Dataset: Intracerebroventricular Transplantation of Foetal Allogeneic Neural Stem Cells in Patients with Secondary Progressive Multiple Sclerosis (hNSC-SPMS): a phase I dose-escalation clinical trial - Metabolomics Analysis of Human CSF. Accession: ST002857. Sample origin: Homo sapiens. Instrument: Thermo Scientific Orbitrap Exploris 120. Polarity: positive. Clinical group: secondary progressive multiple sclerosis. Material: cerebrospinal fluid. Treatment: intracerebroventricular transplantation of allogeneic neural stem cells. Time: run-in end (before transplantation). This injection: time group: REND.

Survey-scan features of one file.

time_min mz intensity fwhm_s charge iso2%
1.46 110.0602 3.5e4 48 - -
1.46 149.9529 1.4e5 52 - -
1.46 114.0735 1.1e5 53 - -
1.46 130.0080 7.1e4 33 - -
1.46 153.9485 6.1e4 43 - -
1.46 167.9634 5.5e4 39 - -
1.46 213.0758 5.0e4 65 - -
1.46 102.5087 3.5e4 8 - -
1.47 120.0809 6.0e5 12 1 -
1.47 117.9347 3.4e4 38 - -
1.47 101.0599 6.0e4 5 - -
1.47 298.0816 5.6e4 57 - -
1.48 465.1270 1.0e5 60 - -
1.48 259.0138 3.6e4 7 - -
1.49 175.9766 3.5e4 41 - -
1.49 110.5218 5.0e4 2 - -
1.50 151.9497 8.9e4 53 - -
1.50 117.0548 8.9e4 33 - -
1.50 101.0118 4.0e4 6 - -
1.50 283.1904 3.9e4 56 - -
1.51 595.1374 5.6e4 65 - -
1.51 112.5197 4.0e4 8 - -
1.51 184.4854 3.4e4 37 - -
1.51 101.5089 1.0e5 55 - -
1.51 91.0276 6.2e4 18 - -
1.52 100.0759 3.3e5 27 - -
1.52 99.0138 1.5e5 1 - -
1.52 629.1956 4.6e4 59 - -
1.53 90.0085 7.9e4 3 - -
1.54 110.5218 4.0e4 1 - -
1.55 159.9618 7.2e4 38 - -
1.56 110.5218 4.6e4 1 - -
1.57 99.0139 1.5e5 3 - -
1.57 110.5219 5.1e4 3 - -
1.58 236.9387 5.1e4 30 - -
1.58 259.4019 3.9e4 7 - -
1.60 90.0085 9.3e4 4 - -
1.60 169.9603 3.4e4 39 - -
1.61 99.0138 1.7e5 2 - -
1.61 255.3755 8.2e4 24 - -
1.61 252.8861 3.7e4 8 - -
1.61 112.5198 3.6e4 4 - -
1.61 441.1887 3.7e4 15 - -
1.62 292.3757 1.2e5 31 - -
1.62 266.8835 8.2e4 15 - -
1.62 90.0085 6.4e4 4 - -
1.62 163.9402 3.4e4 35 - -
1.63 291.3781 3.5e4 15 - -
1.63 125.0711 4.7e4 22 - -
1.64 110.5219 6.4e4 2 - -
1.65 176.9719 5.9e5 46 - -
1.65 100.0141 1.2e5 53 - -
1.65 101.0118 4.5e4 12 - -
1.66 156.9660 1.7e5 45 - -
1.66 184.9609 6.3e4 38 - -
1.66 96.9611 3.8e4 38 - -
1.67 114.9717 2.0e5 39 - -
1.67 275.8888 1.1e5 36 - -
1.67 177.9671 4.9e4 50 - -
1.67 110.5219 4.8e4 5 - -
1.68 187.9596 4.6e4 37 - -
1.69 204.9668 1.2e5 41 - -
1.72 194.1176 1.4e5 2 - -
1.72 112.5197 4.3e4 5 - -
1.72 303.8838 1.9e5 31 - -
1.74 247.1665 1.1e5 1 - -
1.74 252.0727 3.5e5 1 - -
1.74 406.0969 1.3e5 1 - -
1.74 173.0784 6.1e4 1 - -
1.74 148.9584 4.3e4 13 - -
1.75 220.1179 1.8e5 2 - -
1.75 227.9828 5.5e4 35 - -
1.75 242.0998 4.2e4 2 - -
1.75 299.2581 1.8e5 67 - -
1.75 243.1828 6.9e4 2 - -
1.75 256.8504 5.1e4 1 - -
1.76 232.1543 3.5e5 1 1 -
1.76 659.8397 1.9e5 1 - -
1.76 660.0069 1.7e5 1 - -
1.76 166.0863 1.0e5 2 - -
1.76 173.1284 2.7e5 1 - -
1.76 217.1046 1.7e5 1 - -
1.76 90.0085 7.4e4 6 - -
1.76 232.0274 4.6e4 1 - -
1.76 210.1125 3.7e4 2 - -
1.77 155.1179 9.6e4 2 - -
1.77 411.0938 3.3e4 9 - -
1.77 157.0836 2.8e5 2 - -
1.77 247.1288 2.6e5 1 - -
1.77 110.5218 1.1e5 2 - -
1.77 136.1122 8.3e4 2 - -
1.77 174.1125 7.8e4 1 - -
1.77 229.1547 6.9e4 1 - -
1.77 112.5196 5.8e4 5 - -
1.78 149.9560 3.0e5 20 - -
1.78 304.1503 8.6e4 1 - -
1.78 258.2176 8.0e4 1 - -
1.78 146.1176 5.5e4 2 - -
1.78 173.0808 4.7e4 5 - -
1.78 126.0915 3.3e4 1 - -
